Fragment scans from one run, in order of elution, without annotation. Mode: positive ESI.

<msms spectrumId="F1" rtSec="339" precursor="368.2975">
<mass_to_charge>106.0883 107.0859 110.0690 135.1110 145.0488 158.9631 171.0251 183.1001 197.1165 201.1622 209.1581 212.0665 213.0288 229.0679 229.1883 233.0814 251.1698 267.1485 273.0363 279.2341 282.2822 283.0510 291.1594 307.1445 307.2612 308.2661 312.1473 321.9066 326.1978 327.0781 329.1308 351.2416 365.1339 366.1377 366.2458 366.3532</mass_to_charge>
<rel>5.9 5.4 6.4 5.6 5.4 5.4 6.7 5.4 7.3 5.9 5.9 5.9 5.4 6.7 5.6 5.6 5.4 5.6 5.6 6.4 6.7 6.2 8.1 6.4 49.5 7.8 6.2 7.3 6.4 6.7 5.6 7.3 16.1 100.0 6.4 6.2</rel>
</msms>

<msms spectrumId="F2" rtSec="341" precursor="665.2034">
<mass_to_charge>97.0990 113.0614 119.0494 150.0623 173.1324 177.0840 193.1259 211.0198 215.1058 217.1577 262.1484 293.1781 309.1794 320.2218 322.2422 325.1216 337.1054 337.2198 338.1056 351.1194 351.9855 352.1189 365.1348 366.1345 366.1957 425.2540 427.1872 456.2745 507.2612 535.6611 547.3328 548.2781 559.3291 592.2482 663.3497 663.4479</mass_to_charge>
<rel>10.3 8.4 9.6 7.7 7.7 9.2 8.0 8.0 8.4 7.7 8.4 8.0 7.7 8.4 8.0 8.0 44.4 7.7 28.0 100.0 9.6 20.3 49.8 13.0 8.8 9.6 8.0 8.4 8.0 8.0 8.4 9.6 10.7 8.0 11.9 14.9</rel>
</msms>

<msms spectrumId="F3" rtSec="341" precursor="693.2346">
<mass_to_charge>105.0344 109.1013 131.0880 149.0606 149.0922 151.1090 157.0812 160.1233 165.1612 199.1511 237.1512 255.2065 272.2190 281.1477 329.2248 334.2145 337.1030 344.1333 348.1355 351.1190 352.1251 353.1278 360.1639 365.1338 366.1390 381.0984 389.2377 410.1407 440.2251 456.6993 469.3537 477.7643 503.3328 605.2274 647.3693 682.9256</mass_to_charge>
<rel>9.3 7.4 9.7 7.4 8.9 8.5 9.3 9.7 7.4 8.1 12.4 8.1 7.8 9.3 9.3 8.5 9.7 10.9 7.8 56.2 18.6 8.1 7.8 100.0 13.6 7.8 9.7 8.9 8.1 9.3 8.9 8.9 8.9 8.1 7.8 7.8</rel>
</msms>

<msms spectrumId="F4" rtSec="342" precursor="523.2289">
<mass_to_charge>101.0592 105.0323 106.0350 111.0424 123.0417 129.0532 137.0942 177.0901 178.0939 179.0926 183.1047 195.0999 201.1109 202.1124 273.1743 377.1940 378.1984 379.2004 395.2104 401.2145 402.2213 471.3416 505.2426 506.2557</mass_to_charge>
<rel>4.1 32.6 2.3 6.2 5.0 3.3 2.6 100.0 10.2 2.4 3.2 2.2 49.3 6.4 3.2 55.6 20.2 2.1 3.1 17.0 7.1 2.1 10.4 2.2</rel>
</msms>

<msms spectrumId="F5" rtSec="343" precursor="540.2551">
<mass_to_charge>95.0838 101.0583 105.0316 106.0363 111.0431 112.0426 123.0401 129.0522 137.0955 147.0615 159.0985 177.0898 178.0929 195.0966 201.1106 202.1129 272.2204 273.2269 274.1808 329.1577 330.1589 377.1941 378.1195 378.1957 379.2027 395.2066 396.1993 401.2151 402.2149 403.2206 505.2427 506.2483 523.2493 523.3682 524.2590 525.2498</mass_to_charge>
<rel>2.2 8.2 26.9 3.5 14.6 2.9 4.3 4.9 2.3 3.3 2.1 100.0 18.8 3.6 58.2 13.0 51.1 5.7 2.3 3.3 2.3 55.3 2.5 11.8 4.7 6.1 3.6 20.0 4.8 2.4 17.4 5.6 15.1 2.9 3.4 2.3</rel>
</msms>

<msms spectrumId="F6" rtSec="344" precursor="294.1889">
<mass_to_charge>109.0991 112.0332 129.0676 140.0664 147.1177 149.1285 161.0908 165.1305 177.0865 179.1375 189.1212 209.1150 211.0688 214.1823 217.1077 223.1322 223.1695 230.0680 231.2153 241.1590 253.1429 257.1475 257.2144 262.1450 267.0867 275.1989 277.1855 279.2340 292.2248</mass_to_charge>
<rel>40.4 34.1 51.1 51.1 40.4 76.6 46.8 40.4 55.3 40.4 61.7 46.8 46.8 44.7 40.4 38.3 53.2 51.1 44.7 55.3 40.4 51.1 40.4 55.3 44.7 100.0 51.1 48.9 48.9</rel>
</msms>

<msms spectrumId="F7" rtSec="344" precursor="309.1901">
<mass_to_charge>98.9789 105.0689 109.0618 109.0991 119.0841 123.0425 125.0495 136.0508 139.0729 141.0658 153.0876 157.1036 189.0364 191.1031 193.1196 194.1222 217.1839 218.1078 231.2093 245.1907 267.1452 275.2013 282.0851 291.1988 292.1916 293.2128</mass_to_charge>
<rel>6.1 5.5 6.1 7.4 5.0 10.0 5.3 5.0 5.8 5.5 5.8 6.1 5.3 5.3 100.0 22.4 6.3 7.4 6.3 8.4 9.7 10.3 5.5 8.4 8.4 14.5</rel>
</msms>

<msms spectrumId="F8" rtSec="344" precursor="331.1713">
<mass_to_charge>105.0310 106.0330 133.1102 149.0584 150.0603 150.0793 156.1034 237.2169 239.2335 243.0629 247.0997 255.2318 272.2217 273.2137 277.2177 278.1553 279.1443 295.2001 303.1125 305.1956 308.1034 325.0855</mass_to_charge>
<rel>27.8 5.6 3.3 100.0 6.7 4.5 3.1 2.8 3.3 3.7 4.2 3.9 11.6 3.7 3.1 3.1 4.3 4.3 3.0 3.6 3.0 3.1</rel>
</msms>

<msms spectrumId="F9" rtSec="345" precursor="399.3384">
<mass_to_charge>296.2932 297.2957</mass_to_charge>
<rel>100.0 20.8</rel>
</msms>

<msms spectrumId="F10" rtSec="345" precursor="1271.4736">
<mass_to_charge>96.0497 117.0663 148.0839 155.0816 187.1088 189.0173 199.1566 213.1245 223.1101 255.1238 273.1586 287.1363 364.1895 410.2637 451.2599 529.2963 589.3159 707.4412 767.3231 791.3777 851.3815 971.4228 972.4471 1026.8956 1031.4336 1032.4460 1091.4573 1151.4775 1151.5314 1152.5067 1153.4946 1211.5120 1212.5068 1212.5192 1213.5116 1214.5281</mass_to_charge>
<rel>26.7 26.7 27.8 26.7 28.9 24.4 24.4 30.0 24.4 27.8 42.2 27.8 24.4 28.9 31.1 25.6 34.4 26.7 26.7 27.8 36.7 27.8 25.6 25.6 61.1 38.9 52.2 100.0 46.7 56.7 27.8 36.7 34.4 32.2 33.3 26.7</rel>
</msms>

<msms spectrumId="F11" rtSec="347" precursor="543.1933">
<mass_to_charge>93.0667 95.0896 105.0314 108.0860 149.0192 159.0759 163.0726 197.0886 227.1251 240.1364 243.1434 255.2286 260.2043 261.1083 262.1071 263.2406 272.2155 273.1808 278.1321 289.0530 307.0887 308.1313 323.1277 337.1081 337.1904 347.1529 357.1552 367.2463 377.1934 398.1407 473.1211 498.9841 505.3461 514.2973 523.3291 541.4048</mass_to_charge>
<rel>8.1 6.5 7.1 8.4 7.1 6.5 12.3 6.1 7.8 7.4 8.1 9.7 7.1 100.0 16.5 8.1 6.1 6.8 6.1 6.1 10.7 6.1 7.1 17.2 6.5 6.1 7.1 7.4 12.9 8.4 6.5 6.8 6.5 6.8 6.8 19.1</rel>
</msms>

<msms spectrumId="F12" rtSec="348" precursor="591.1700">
<mass_to_charge>105.0332 145.0966 163.0750 165.0819 197.0020 211.1120 213.1158 228.1630 237.2122 261.1066 262.1128 263.1099 263.1515 265.1017 265.1375 266.1160 267.1531 277.2144 289.1375 307.0921 308.0934 309.0913 310.2393 323.0669 381.1140 381.1758 398.6764 412.3038 471.6691 482.3421 503.1139 505.2299 536.3649 537.3369 538.3374 555.3250</mass_to_charge>
<rel>9.4 3.9 11.9 5.5 3.6 3.3 3.7 3.0 3.1 8.9 8.2 4.5 3.1 4.5 6.4 3.1 5.6 3.4 3.1 100.0 24.4 4.0 3.4 3.1 3.3 3.4 3.3 3.3 3.4 3.3 3.3 3.3 3.3 3.9 3.1 4.6</rel>
</msms>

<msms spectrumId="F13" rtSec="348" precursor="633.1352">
<mass_to_charge>105.0316 107.0509 163.0751 171.1342 217.0959 224.1447 235.0675 253.0448 289.1461 306.2008 307.0925 307.1513 308.0928 309.0956 317.2152 318.2429 327.0756 336.9604 337.1018 338.1004 348.1204 349.0565 350.0619 351.0653 365.1350 379.1445 381.2573 396.1833 433.3315 463.1243 464.2674 475.7193 478.2899 478.6595 599.3621 631.3729</mass_to_charge>
<rel>3.8 2.5 2.5 2.3 2.5 2.8 2.2 2.2 2.8 2.3 100.0 2.5 10.9 7.6 2.7 2.2 5.5 2.2 6.4 4.8 2.9 44.8 11.1 4.4 6.2 2.2 2.5 2.6 2.6 2.5 2.5 2.5 2.3 2.5 2.7 3.0</rel>
</msms>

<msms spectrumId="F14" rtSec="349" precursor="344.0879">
<mass_to_charge>105.0330 106.0488 110.1065 128.9478 152.0597 153.0648 163.0734 164.0773 168.0561 180.0647 187.0299 207.1043 215.0241 227.0906 228.0883 232.1018 233.0329 240.2410 251.0418 302.1404 317.0345 327.0755 328.0807 328.6655</mass_to_charge>
<rel>15.5 5.6 2.1 2.2 8.1 8.0 33.9 5.5 8.2 2.5 3.6 2.1 5.1 2.4 4.1 2.4 2.8 2.0 3.3 2.1 2.2 100.0 22.8 2.1</rel>
</msms>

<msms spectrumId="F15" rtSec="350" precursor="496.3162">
<mass_to_charge>104.1055 107.0838 124.9989 127.0405 127.1088 147.1129 153.0900 177.0917 184.0720 185.0778 200.1538 205.1178 213.1129 219.0984 225.1154 225.1817 227.1311 239.1401 248.0067 261.1050 286.2812 327.1136 329.2425 337.0991 368.0353 377.2615 399.3168 403.2745 410.0864 433.1081 453.1411 477.2686 478.3275 479.2962 479.3351 480.5884</mass_to_charge>
<rel>62.1 5.4 52.4 4.0 4.2 4.6 4.4 4.4 100.0 4.6 4.6 4.4 5.0 4.4 4.6 5.0 4.4 5.0 4.4 8.2 4.4 5.0 4.2 6.2 4.4 4.8 5.0 4.6 4.6 4.0 4.0 4.4 21.7 5.4 4.4 4.4</rel>
</msms>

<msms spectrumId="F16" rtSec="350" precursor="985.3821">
<mass_to_charge>105.0684 116.0639 123.0808 143.0821 145.0991 165.0870 166.0760 171.1148 181.0972 185.0936 193.0925 197.0997 199.1064 244.0091 251.1476 259.1406 260.1497 274.1674 290.1932 295.2089 303.2101 445.0098 511.3302 553.1672 565.2831 625.3088 627.2946 700.3096 746.3392 901.1570 904.0958 906.4407 925.4030 981.4620 982.4641 983.4515</mass_to_charge>
<rel>41.8 41.8 50.9 100.0 41.8 43.6 41.8 43.6 41.8 41.8 43.6 41.8 41.8 45.5 50.9 54.5 43.6 43.6 41.8 45.5 54.5 47.3 43.6 41.8 41.8 58.2 52.7 43.6 50.9 43.6 50.9 61.8 47.3 54.5 47.3 52.7</rel>
</msms>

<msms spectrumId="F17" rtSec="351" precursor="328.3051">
<mass_to_charge>105.0288 109.0638 111.0829 112.9832 139.1104 142.1328 149.0554 176.9992 203.0927 215.0707 235.1492 237.2460 255.0158 264.0444 267.2653 270.2837 280.2979 285.2806 289.1038 292.2992 293.2814 310.2358 310.3080 311.2276 311.3120 312.3092</mass_to_charge>
<rel>3.0 4.4 2.1 2.2 2.3 2.3 4.8 2.4 2.5 2.2 2.1 2.0 2.3 2.4 3.4 2.0 12.0 4.3 2.2 5.3 2.0 2.0 100.0 2.4 22.0 2.8</rel>
</msms>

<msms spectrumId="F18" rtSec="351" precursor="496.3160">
<mass_to_charge>99.0402 104.1050 105.1077 123.1206 124.9970 127.0069 152.2009 173.0748 180.1128 184.0726 203.1437 243.1404 246.1412 261.1128 272.2057 287.1566 287.1970 321.1116 357.1854 362.2343 364.1515 375.0907 375.2139 385.2351 387.8698 395.0959 406.6875 413.3340 429.0711 443.3130 451.9528 466.2613 478.3260 479.2384 479.2950 493.2230</mass_to_charge>
<rel>16.8 31.3 22.1 16.0 100.0 20.6 18.3 16.0 17.6 66.4 23.7 16.0 16.0 16.0 16.8 18.3 17.6 18.3 17.6 15.3 22.9 17.6 18.3 15.3 15.3 22.1 16.8 15.3 19.8 28.3 15.3 19.1 38.9 17.6 16.0 16.0</rel>
</msms>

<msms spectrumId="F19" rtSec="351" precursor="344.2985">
<mass_to_charge>105.0326 106.0338 106.0851 122.9331 149.0945 163.0740 164.0751 165.0788 189.0474 198.0975 202.0909 233.0601 234.2210 267.2362 269.1213 273.0658 276.1826 281.0643 281.9382 283.2586 289.2559 302.1648 306.6812 307.1932 311.1540 326.3163 327.0721 327.9452 328.0818 342.3504</mass_to_charge>
<rel>40.5 6.2 11.4 5.9 8.1 100.0 15.2 5.2 5.2 4.5 4.5 4.7 5.9 5.9 5.9 4.7 4.7 5.0 4.7 17.8 4.5 5.2 5.9 5.5 5.0 5.5 3.6 4.5 4.5 7.3</rel>
</msms>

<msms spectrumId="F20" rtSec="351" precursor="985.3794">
<mass_to_charge>91.0543 105.0701 107.0447 129.0676 131.0861 142.0664 145.0997 167.0856 171.1154 177.0891 179.0870 181.0907 193.0401 193.0954 195.1179 208.1157 209.1325 219.1073 221.1263 265.1246 265.1556 290.0511 293.1507 303.2130 363.2303 387.2200 565.2663 603.3162 625.2953 648.0065 652.3764 689.0750 755.4460 865.3815 981.4775 983.5080</mass_to_charge>
<rel>41.8 43.6 41.8 67.3 41.8 45.5 50.9 67.3 70.9 70.9 41.8 43.6 43.6 43.6 60.0 45.5 45.5 63.6 41.8 41.8 43.6 43.6 45.5 100.0 87.3 45.5 63.6 45.5 54.6 41.8 43.6 43.6 47.3 54.6 43.6 43.6</rel>
</msms>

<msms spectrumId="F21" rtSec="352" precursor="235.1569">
<mass_to_charge>99.9882 109.0597 112.9198 129.0157 168.1126 177.1262 179.1039 180.1102 181.1255 197.0300 210.0735 215.1232 217.1087 217.1934 220.1739 233.0792</mass_to_charge>
<rel>13.7 17.1 13.0 13.7 20.5 13.0 58.2 14.4 13.0 16.4 19.2 17.1 19.2 15.1 14.4 100.0</rel>
</msms>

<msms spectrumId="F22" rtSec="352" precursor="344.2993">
<mass_to_charge>105.0319 135.1156 142.1684 145.0632 163.0741 163.1133 164.0755 165.0794 214.9250 244.1055 283.2502 288.1210 297.2910 306.1245 327.0780 328.0771</mass_to_charge>
<rel>61.8 7.0 5.4 5.6 100.0 6.7 13.2 10.2 5.1 5.6 5.1 5.4 5.4 7.3 5.1 7.0</rel>
</msms>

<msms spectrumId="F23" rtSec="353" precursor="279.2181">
<mass_to_charge>93.0664 95.0829 107.0838 109.0997 111.0775 121.0643 121.0981 122.1034 123.0808 123.1133 135.1158 137.1293 141.0705 145.0990 149.0212 149.0963 149.1342 159.1155 161.1326 163.0776 163.1116 167.1077 173.1304 174.1340 177.1227 181.1200 191.1407 195.1374 206.1527 209.1534 223.1676 238.0520 243.2053 245.0723 261.2151 277.2104</mass_to_charge>
<rel>28.6 64.3 25.5 56.1 26.5 27.5 46.9 27.5 27.5 100.0 50.0 51.0 25.5 32.6 53.0 36.7 24.5 37.7 24.5 25.5 27.5 38.8 28.6 51.0 28.6 43.9 51.0 26.5 25.5 51.0 57.1 31.6 31.6 26.5 43.9 35.7</rel>
</msms>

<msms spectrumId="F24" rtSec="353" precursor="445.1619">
<mass_to_charge>99.0797 105.0343 111.9773 128.0644 155.9891 161.0957 163.0726 163.1081 185.1314 204.1820 205.0978 221.1543 223.0684 233.1207 237.9477 264.7103 267.1191 271.1275 277.2123 284.2798 289.1645 327.2614 372.2504 374.1631 377.1804 379.2064 387.1103 403.1755 410.2613 430.0970 436.2625</mass_to_charge>
<rel>92.6 88.9 74.1 100.0 88.9 85.2 70.4 77.8 85.2 85.2 81.5 70.4 77.8 81.5 74.1 74.1 74.1 77.8 77.8 81.5 81.5 85.2 70.4 92.6 70.4 77.8 92.6 70.4 66.7 70.4 70.4</rel>
</msms>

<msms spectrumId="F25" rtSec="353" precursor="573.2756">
<mass_to_charge>98.9817 105.0658 131.0811 143.1133 150.0588 164.0770 207.1415 216.9817 227.1251 230.1493 233.0743 239.2560 261.1047 263.0954 309.1685 313.1455 313.2716 314.2755 315.2741 317.0591 332.1384 335.0672 337.1038 338.1157 365.1352 366.1375 383.2534 393.2329 394.2564 399.2380 401.2799 402.7158 432.2148 537.2752 555.2885 562.2759</mass_to_charge>
<rel>7.1 3.7 3.7 4.4 4.2 4.1 4.4 4.1 9.3 3.7 11.2 6.6 10.3 4.2 4.2 3.9 100.0 20.0 3.9 5.9 4.7 9.5 8.6 3.9 26.6 4.2 3.7 7.8 5.2 6.4 4.4 4.6 4.1 8.3 12.9 4.9</rel>
</msms>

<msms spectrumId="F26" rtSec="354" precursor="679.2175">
<mass_to_charge>149.0556 150.0588 315.1223 335.1850 337.1024 337.1927 338.1073 339.1094 365.1331 366.1373 367.1406 677.3344</mass_to_charge>
<rel>3.1 2.2 2.1 3.7 100.0 3.9 26.0 4.0 81.2 18.1 3.7 8.0</rel>
</msms>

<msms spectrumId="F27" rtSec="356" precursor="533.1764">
<mass_to_charge>91.0524 105.0328 107.0859 125.0962 163.0091 163.0743 178.9980 192.1406 215.0225 217.1458 229.0769 271.2291 301.0460 319.0465 337.1101 341.0743 357.2245 362.1265 363.1273 363.2074 364.1223 365.1286 371.0930 381.1029 399.1058 413.2773 418.1172 419.1057 497.3921 503.1365 504.1345 519.3323 521.1509 524.2552 531.3362 531.3725</mass_to_charge>
<rel>3.9 20.8 5.0 4.0 4.7 8.1 6.3 3.9 4.0 3.7 4.8 3.7 4.0 3.7 3.7 6.5 4.2 100.0 6.6 3.7 10.3 3.7 4.8 6.0 7.9 4.0 5.0 6.0 7.6 22.0 9.0 4.0 8.6 5.2 7.9 7.1</rel>
</msms>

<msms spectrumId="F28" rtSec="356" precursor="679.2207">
<mass_to_charge>337.1030 338.1054 339.1087 365.1343 366.1378 367.1344</mass_to_charge>
<rel>100.0 17.3 2.3 62.7 13.3 2.9</rel>
</msms>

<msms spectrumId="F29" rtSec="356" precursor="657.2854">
<mass_to_charge>121.1037 131.0811 133.0895 162.1346 163.0717 164.9925 175.1525 189.0910 198.0135 199.0948 203.1691 221.1366 259.1694 261.0998 283.2081 315.1576 315.1884 316.1974 319.1799 337.1794 365.1323 366.1396 367.1460 371.2155 381.1136 391.2089 422.2659 454.3227 467.3228 469.3015 605.4020 609.3228 625.4615 641.4442 654.4202 655.4520</mass_to_charge>
<rel>8.9 8.2 10.6 7.9 11.6 7.5 10.3 8.6 7.9 8.9 8.2 8.6 8.6 8.6 8.6 11.0 12.0 13.7 8.6 8.6 100.0 28.1 7.9 8.6 12.3 7.9 7.9 9.2 8.6 8.2 11.3 8.9 7.9 10.6 7.9 7.9</rel>
</msms>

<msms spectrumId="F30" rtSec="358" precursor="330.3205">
<mass_to_charge>93.0706 95.0865 105.0323 111.1164 140.9973 148.8914 149.0216 149.0584 150.0654 151.1455 183.1700 185.9655 189.1293 271.1439 282.3124 293.2085 294.3134 295.3133 312.3232 313.3278 315.2318 328.0783</mass_to_charge>
<rel>2.4 2.1 10.9 3.0 2.1 2.9 2.2 83.4 3.6 2.3 2.2 2.2 2.2 2.2 6.5 2.2 6.2 3.9 100.0 16.1 2.1 2.8</rel>
</msms>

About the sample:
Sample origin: Homo sapiens
Instrument: maXis
Preparation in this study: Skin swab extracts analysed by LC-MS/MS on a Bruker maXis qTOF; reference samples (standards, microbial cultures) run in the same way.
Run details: material: skin swab
Data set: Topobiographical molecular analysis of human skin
